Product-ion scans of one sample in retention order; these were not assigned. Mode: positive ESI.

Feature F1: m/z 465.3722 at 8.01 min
378.2788   100
376.2956   70
377.3760   68
420.3993   34
447.3549   33
448.2663   21
406.1997   11
250.1799   9
407.2896   8
429.3904   8

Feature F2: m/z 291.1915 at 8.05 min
209.0689   100
274.2745   64
273.0789   50
149.0523   16
218.1276   13
163.1561   11
189.0895   10
217.2127   7
233.2388   7
275.3253   6

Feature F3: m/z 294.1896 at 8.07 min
209.0957   100
210.1059   84
275.1707   36
276.1678   20
219.0856   11
211.1569   9

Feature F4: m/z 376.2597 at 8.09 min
293.2029   100
358.2814   71
302.2055   49
209.1414   12
292.2498   6

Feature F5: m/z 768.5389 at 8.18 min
393.4200   100
751.5994   77
376.4155   70
750.7406   30
683.6122   4

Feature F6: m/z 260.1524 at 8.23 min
218.1025   100
217.0812   71
204.1620   50
106.1136   33
243.1848   25
245.1282   22
242.2284   20
183.2067   16
203.1921   12
232.1851   11

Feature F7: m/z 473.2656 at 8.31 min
415.1721   100
413.2537   84
455.3784   82
456.2754   66
428.4228   45
353.2426   35
371.3293   34
357.3211   33
283.3219   28
370.3741   28

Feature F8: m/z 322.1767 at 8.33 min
266.1837   100
304.3463   25
305.1694   12
264.1656   7

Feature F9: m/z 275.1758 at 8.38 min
257.1335   100
219.1632   48
247.1921   30
231.1986   26
149.0866   25
153.0313   21
229.1769   19
233.1766   16
258.1622   11
203.0902   10

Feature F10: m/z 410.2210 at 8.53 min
392.3521   100
336.2660   52
327.3741   48
393.3269   39
309.2996   34
365.2689   25
352.3590   21
391.4224   20
374.3457   14
346.9063   7

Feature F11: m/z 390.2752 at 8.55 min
372.3127   100
373.3315   25
306.1513   23
302.3483   17
307.2083   16
345.2822   14
333.1624   11
360.3584   10
293.1880   7
330.1813   7

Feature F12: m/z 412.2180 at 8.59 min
394.3564   100
395.3221   74
329.1843   63
338.2729   55
337.2062   38
393.3512   29
351.3453   25
328.1983   24
311.2392   22
327.2997   22

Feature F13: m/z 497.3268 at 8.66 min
410.3189   100
479.2805   68
480.2784   68
437.2786   42
441.4040   40
439.2993   30
478.3801   22
452.3221   18
351.1984   15
434.2939   14

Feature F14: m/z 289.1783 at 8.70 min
271.1735   100
149.0737   26
261.2422   20
228.2823   15
233.1665   15
151.0900   14
107.1398   13
272.2410   10
189.0908   10
219.1951   10

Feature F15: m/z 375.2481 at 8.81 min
358.3188   100
293.2296   86
302.3384   40
357.4041   36
270.3312   7
209.1877   6
292.3245   5
333.3201   4

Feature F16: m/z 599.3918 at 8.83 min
385.3994   100
298.2390   98
216.0643   55
467.4914   40
416.3230   34
410.3956   25
383.2987   17
591.4110   15
302.2521   13
512.4846   9

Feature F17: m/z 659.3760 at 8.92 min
641.5685   100
616.3883   67
601.4799   56
549.2147   54
642.6573   37
631.5867   36
346.1970   34
527.4626   28
609.3935   28
638.3140   27

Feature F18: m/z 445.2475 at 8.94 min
429.0812   100
427.2445   22
387.4341   11
359.2327   7
400.4449   6
409.2437   6
423.8322   5
382.2498   5
436.9235   5
369.3696   5

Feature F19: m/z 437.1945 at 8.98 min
437.1932   100
210.1858   60
392.2815   57
227.2129   23
140.1074   14
98.9840   11
391.2784   8
336.1934   8
421.0945   6
156.9677   5

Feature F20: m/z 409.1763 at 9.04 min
392.3084   100
391.3243   86
390.4529   39
364.3795   34
394.4280   32
309.2260   19
327.1964   18
336.2509   15
351.4018   14
349.3372   13

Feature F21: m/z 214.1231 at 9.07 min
196.1328   100
197.2094   40
95.0059   12
80.9832   7
97.0723   7
178.1906   6

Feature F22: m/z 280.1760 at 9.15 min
263.2146   100
264.1090   27
223.1592   16
249.2211   16
239.2525   15
245.2329   15
207.2663   14
144.9949   14
146.0900   14
89.0038   13

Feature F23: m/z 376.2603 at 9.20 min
359.2699   100
293.2308   83
358.3785   57
294.2054   37
302.1908   37
303.3245   36
332.3340   20
341.2801   13
342.3340   9
149.0586   9

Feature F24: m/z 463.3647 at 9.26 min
376.3348   100
407.2189   45
446.4010   43
445.4438   29
403.2749   15
418.4767   11
405.2783   11
417.3317   9
431.4731   7
389.3878   7

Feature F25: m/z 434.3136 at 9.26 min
416.2909   100
350.2446   63
210.1859   61
249.1607   51
376.2610   42
333.1320   17
227.2145   16
98.9842   16
298.6847   12
167.2044   10

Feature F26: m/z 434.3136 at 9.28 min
416.3080   100
376.3393   21
389.3037   14
417.3023   10
225.0712   5
350.4038   5
323.0034   5
210.1824   4
320.8581   4

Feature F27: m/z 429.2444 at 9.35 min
412.2180   100
98.9841   69
341.0180   51
359.0284   43
208.9532   35
149.0444   12
370.9619   8
351.7469   8
409.7007   8
190.0613   7

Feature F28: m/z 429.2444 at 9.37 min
412.2426   100
341.0753   14
318.9648   14
411.3052   8

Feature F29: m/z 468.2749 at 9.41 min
451.4897   100
410.4151   33
450.4909   20
423.3816   13
408.1654   12
432.4791   8
409.7511   7
425.1378   6
441.7635   5
283.2381   4

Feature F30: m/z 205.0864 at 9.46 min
149.0403   100
187.2292   73
146.9460   32
177.0757   32
163.9092   20
135.0632   17
163.0544   12
84.0982   11
188.1624   8
95.0775   8

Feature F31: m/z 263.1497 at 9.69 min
132.1294   100
245.2606   100
141.0421   80
217.2237   24
207.2142   22
205.1305   16
149.1194   12
189.2169   11
123.1320   11
233.1642   9

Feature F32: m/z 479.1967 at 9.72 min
392.3163   100
434.3336   40
423.2398   38
402.3128   29
461.4317   14
462.3901   10
419.3755   8
447.3936   7
421.2958   5

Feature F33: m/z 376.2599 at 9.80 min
331.2140   100
358.3525   98
293.2515   86
302.2517   43
359.3079   28
357.7125   15
209.1468   10
291.1501   9
313.2180   8
294.3067   7

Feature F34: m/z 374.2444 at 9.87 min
374.2464   100
356.3343   17
318.1661   13
329.1400   12
357.2091   12
290.1733   9
332.7195   4
300.1964   4
291.1374   4
297.2057   3

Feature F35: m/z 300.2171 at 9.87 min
254.1628   100
122.0032   33
146.9352   28
125.1377   28

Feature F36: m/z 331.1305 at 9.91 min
271.3095   100
313.2610   84
253.1009   35
275.1339   29
314.3094   26
175.0848   24
255.0564   20
227.0792   19
285.2649   16
312.2887   16

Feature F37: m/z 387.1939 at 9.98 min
331.1308   100
175.0158   10
275.0667   8
231.0781   7
105.0696   5

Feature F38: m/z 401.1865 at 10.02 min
383.3285   100
119.0493   70
318.1845   66
343.1292   65
101.8764   46
287.3604   45
312.1918   44
155.9986   41
105.1383   37

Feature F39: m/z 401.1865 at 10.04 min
383.3627   100
341.1234   70
343.2325   40
384.4519   36
392.7082   33
225.1356   32
315.3358   29
301.1649   25
141.1023   24
247.1952   23

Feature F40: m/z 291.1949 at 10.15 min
291.1943   100
207.1371   27
149.0598   6
234.1244   6
190.1106   5
123.1170   5
233.1531   2
175.0869   2
276.1716   2
273.1853   2

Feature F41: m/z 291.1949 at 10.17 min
273.2973   100
207.2491   27
190.1818   20
233.1497   17
151.0381   17
123.1528   17
274.1870   16
169.0202   15
263.2979   14
245.1990   13

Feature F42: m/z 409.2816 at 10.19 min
391.3693   100
392.4572   45
349.1098   31
373.3449   21
311.2539   17
363.3257   15
309.3223   13
335.3717   8
367.3175   8
307.2480   7

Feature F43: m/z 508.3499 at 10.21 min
490.3750   100
450.1151   63
499.4948   62
500.2168   40
421.3225   33
463.5425   31
464.4715   30
465.8553   29
491.3312   28
431.2853   28

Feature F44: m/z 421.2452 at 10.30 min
376.3412   100
319.2147   55
337.2529   12
375.3662   5

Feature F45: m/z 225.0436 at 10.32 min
207.1953   100
105.0235   47
209.0677   33
179.1828   20
165.1747   13
189.1549   13
151.0512   11
197.0848   8
211.0021   8
169.1433   6

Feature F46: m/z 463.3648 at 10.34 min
376.3805   100
446.1800   87
455.0659   78
445.3084   53
418.7597   13
427.2281   12
361.2778   10
375.3106   9
301.1696   7
407.4597   7

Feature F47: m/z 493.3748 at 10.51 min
392.2919   100
102.0906   83
476.4061   36
448.3537   20
475.2962   18
393.2616   13
435.2432   10
374.3997   8
484.9912   7
381.2972   6

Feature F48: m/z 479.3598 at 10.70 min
392.2549   100
367.2684   33
308.1957   29
374.2450   28
102.1277   28
350.2422   18
103.1303   9
434.3026   8
95.9534   7
104.0694   6

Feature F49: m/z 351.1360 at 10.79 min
351.1347   100
149.0600   14
138.1279   12
140.1445   6
128.9539   5
333.2441   4
185.1278   3
135.1030   3
279.7465   2
237.1170   2

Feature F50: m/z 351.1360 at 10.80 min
333.2100   100
305.3062   31
138.1406   19
293.2187   17
291.1207   16
309.2947   15
149.0575   13
334.0731   12
207.1472   9
277.2340   8

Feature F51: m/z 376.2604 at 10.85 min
358.2789   100
293.2359   72
292.2912   70
359.3643   45
331.3060   45
306.3216   41
275.2500   34
302.1875   30
291.3552   28
274.2972   27

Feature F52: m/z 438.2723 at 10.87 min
422.2919   100
394.3823   27
421.3271   15
393.4530   7
379.1619   5

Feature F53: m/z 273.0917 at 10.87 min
273.0917   100
149.0601   4
255.1754   2
135.0807   1
150.0630   1
175.1118   1
217.1232   1
215.1429   1
203.1075   1

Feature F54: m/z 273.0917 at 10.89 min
255.1641   100
217.2163   47
245.2596   31
229.2311   22
256.2057   21
199.0570   19
201.1939   18
149.0967   12
151.1011   11
264.8499   9

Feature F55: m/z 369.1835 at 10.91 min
313.2184   100
351.2455   32
309.1838   14
249.1454   8
253.1978   7
311.2905   6
281.1956   5
295.3582   5
247.1711   5
219.1281   4

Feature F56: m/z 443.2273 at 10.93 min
425.3029   100
383.1973   64
355.3645   39
426.3105   37
323.3913   36
385.0833   35
321.3136   27
197.1665   25
315.2598   24
270.3076   23

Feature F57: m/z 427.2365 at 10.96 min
269.2559   100
409.4413   63
341.1201   37
315.2562   34
287.2603   32
129.0427   22
369.3686   15
185.0939   11
395.3931   10
193.0819   10

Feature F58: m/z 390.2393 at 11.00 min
306.2020   100
372.3571   21
307.1817   17
362.4019   6

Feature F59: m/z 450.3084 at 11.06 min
392.3612   100
432.3645   52
348.3572   17
418.2751   17
390.1520   13
405.4341   10
177.0644   10
433.2302   7
442.0368   7
366.0787   7

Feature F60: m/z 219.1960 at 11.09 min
145.0599   100
163.1284   52
88.9853   18
107.1227   9
149.1169   6
158.9868   5
177.1998   5

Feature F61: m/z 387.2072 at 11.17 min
331.2102   100
369.3230   90
343.2764   42
229.1689   36
341.3824   32
387.2080   30
370.1314   29
315.2534   25
329.1814   22
342.2439   22

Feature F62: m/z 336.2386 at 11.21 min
318.3476   100
291.1539   96
294.3400   14
319.2769   14
218.1422   13
248.2234   9
161.1906   8
254.1804   8
235.1861   7
113.0963   6

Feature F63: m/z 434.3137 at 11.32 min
416.3225   100
376.2362   63
417.4599   40
371.3309   37
323.0586   33
321.0324   29
375.2217   22
390.4578   21
391.2658   20
388.9333   19

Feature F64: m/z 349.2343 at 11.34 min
331.2767   100
149.0516   27
332.0948   21
313.3214   17
219.0713   12
349.2372   12
289.2843   12
268.2583   9
181.1952   9
263.1682   9

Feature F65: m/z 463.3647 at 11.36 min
446.2893   100
445.4882   84
376.3880   62
418.3189   50
405.4149   32
455.2490   31
403.3465   28
431.3715   25
404.4767   17
427.5169   17

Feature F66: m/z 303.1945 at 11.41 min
285.2900   100
149.0381   27
257.2671   22
247.0398   17
275.2026   14
203.1745   14
243.1232   13
245.1927   12
227.2348   12
267.1782   11

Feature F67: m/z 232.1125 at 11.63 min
232.1124   100
174.1282   3
176.1145   1
155.8630   1
135.9541   1
105.0001   1
180.9438   1
216.8375   1
148.8130   1

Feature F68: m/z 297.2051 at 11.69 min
279.2024   100
251.1587   16
261.1812   16
219.0883   13
281.0891   11
233.2032   10
265.2097   8
237.1905   7
205.1153   7
247.2413   6

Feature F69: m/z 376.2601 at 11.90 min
358.2242   100
292.2592   89
302.2340   65
293.1816   56
306.2402   48
359.1729   41
341.2122   26
316.1500   17
318.2921   16
319.2183   15

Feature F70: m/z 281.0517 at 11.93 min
263.1927   100
245.2162   35
169.1379   19
221.2044   16
122.9863   14
235.2202   12
145.0426   11
175.1359   11
262.2531   10
163.0765   9

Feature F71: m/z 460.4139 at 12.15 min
348.3426   100
321.3253   30
443.4250   12
349.4007   9
140.0957   9
404.3596   8
442.5284   8
347.4179   8
360.2432   6
403.0775   4

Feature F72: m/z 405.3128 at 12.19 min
170.0789   100
169.0936   30
349.1508   25
387.2620   24
388.2816   17
331.3650   9
360.2478   8
396.9627   6
363.3634   5
345.2036   5

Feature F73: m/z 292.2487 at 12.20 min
166.0956   100
128.9538   92
274.2156   68
170.1256   67
169.1215   67
192.1101   63
142.1306   63
127.1121   51
165.0919   38
148.0878   35

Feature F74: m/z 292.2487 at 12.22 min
131.0436   100
274.2187   68
169.1426   63
170.1469   48
275.1835   23
191.2310   21
144.9099   14
180.1255   12
246.3070   10
151.1181   10

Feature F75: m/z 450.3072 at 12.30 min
392.2610   100
432.3114   35
433.3329   28
390.2315   9
394.2123   7
441.6893   7
365.1341   7
440.8716   7
391.3324   6
123.1277   6

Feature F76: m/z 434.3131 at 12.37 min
417.3016   100
416.3997   59
376.4073   50
323.1885   40
325.0393   35
171.0990   29
392.7105   24
403.4146   15
426.4320   14
321.1325   13

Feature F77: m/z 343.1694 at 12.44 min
325.1479   100
240.2389   69
223.0941   63
221.1215   44
239.0948   22
283.1172   19
105.0144   17
243.1410   15
297.3102   15
311.3413   14

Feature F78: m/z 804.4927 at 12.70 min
787.6058   100
786.9531   14
683.5042   13
788.6422   5
353.1902   5

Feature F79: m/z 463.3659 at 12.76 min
446.4245   100
445.4662   61
418.4426   59
376.4566   37
403.4572   26
349.3861   19
350.4123   15
463.3638   14
405.2878   14
428.3685   13

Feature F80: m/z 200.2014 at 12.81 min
200.2013   100
102.0912   1

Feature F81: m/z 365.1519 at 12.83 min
365.1513   100
149.0606   5
109.1005   5
123.1178   3
135.0814   3
99.0802   2
347.2612   2
107.0856   2
135.1181   2
252.7748   2

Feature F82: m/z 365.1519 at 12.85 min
347.3288   100
307.2316   36
305.2821   28
243.2122   26
348.2009   23
320.3146   14
337.3388   14
291.0900   11
309.3562   10
329.3614   10

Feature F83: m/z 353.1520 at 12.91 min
335.3438   100
231.1252   30
336.4038   26
279.2441   16
317.2895   12
239.2076   12
209.1763   11
265.2175   11
223.1930   11
325.1814   10

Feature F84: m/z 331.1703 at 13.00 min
295.1746   100
313.2621   73
271.2289   41
252.9918   13
255.0522   11
211.1824   9
149.0463   6
117.1404   6
215.0616   6
243.2094   5

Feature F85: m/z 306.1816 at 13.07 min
288.3350   100
223.0467   93
222.1701   57
289.3182   37
229.0782   21
260.2872   21
190.2058   20
220.9520   19
278.3474   18
194.0583   15

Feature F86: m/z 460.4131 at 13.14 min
348.3880   100
321.2759   21
443.3177   8
347.3362   6
442.4339   6
375.1353   5
140.1457   5

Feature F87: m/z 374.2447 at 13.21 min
356.3370   100
357.1995   48
329.2871   33
318.2509   31
339.4139   17
358.2257   13
300.2107   13
207.2510   12
314.1900   12
280.2018   12

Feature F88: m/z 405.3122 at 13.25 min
170.0961   100
169.1000   37
387.2968   10
292.2674   9
155.0501   5

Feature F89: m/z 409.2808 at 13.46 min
391.4505   100
392.3087   38
349.1917   29
351.1967   17
373.3749   13
390.7136   12
321.2935   11
307.1884   11
183.2281   9
165.0682   8

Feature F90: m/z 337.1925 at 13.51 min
319.3117   100
281.2338   46
309.2524   25
301.2888   20
291.3306   14
277.2757   13
221.2250   13
209.2463   11
177.1975   9
320.1630   9

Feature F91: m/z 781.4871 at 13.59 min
390.3242   100
763.8596   85
764.6123   34
722.6659   34
694.4464   32
314.9838   23
366.3816   23
705.2474   18
614.5832   17
437.3983   16

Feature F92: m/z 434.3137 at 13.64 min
416.3708   100
417.3178   83
321.0836   40
376.3766   35
322.9029   27
322.0824   23
171.1122   20
349.1005   19
169.1065   18
324.8922   16

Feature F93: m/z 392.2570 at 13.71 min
374.3090   100
307.2091   37
308.2005   30
306.2116   10

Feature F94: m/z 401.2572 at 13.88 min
301.1780   100
300.1663   41
299.2412   18
201.0250   10
199.0456   10
200.0316   7
383.4149   6

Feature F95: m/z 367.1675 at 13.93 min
349.3174   100
309.0565   74
307.1230   32
339.9631   21
331.2174   13
245.1608   11
311.3619   9
160.1329   8
325.0201   8
335.2926   8

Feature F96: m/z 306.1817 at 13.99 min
223.0519   100
288.2762   71
184.1935   58
222.1439   55
183.2220   25
139.0883   19
289.2246   18
260.1440   17
165.2068   16
246.2150   14

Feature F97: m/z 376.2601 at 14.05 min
358.2828   100
293.2767   10
359.3370   9

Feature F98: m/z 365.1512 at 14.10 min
347.2975   100
305.2866   44
148.9609   24
307.3210   16
323.3648   15
348.2096   14
263.2220   11
329.2009   11
243.2559   10
319.2351   9

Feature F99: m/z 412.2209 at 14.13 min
355.1511   100
356.1586   77
412.2213   72
313.1528   19
369.2156   4

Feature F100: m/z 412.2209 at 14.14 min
356.1758   100
355.1970   34
369.2438   17
313.1925   9
395.3283   5
394.1241   5
357.2073   4

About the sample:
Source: Homo sapiens
Instrument: LTQ Orbitrap Velos
Study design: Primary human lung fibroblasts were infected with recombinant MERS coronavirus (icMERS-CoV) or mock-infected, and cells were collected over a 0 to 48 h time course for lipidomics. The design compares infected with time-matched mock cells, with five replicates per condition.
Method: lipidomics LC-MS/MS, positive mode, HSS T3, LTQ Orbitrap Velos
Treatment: mock infection (no virus)
Material: primary lung fibroblasts
Time: 24 h
Project: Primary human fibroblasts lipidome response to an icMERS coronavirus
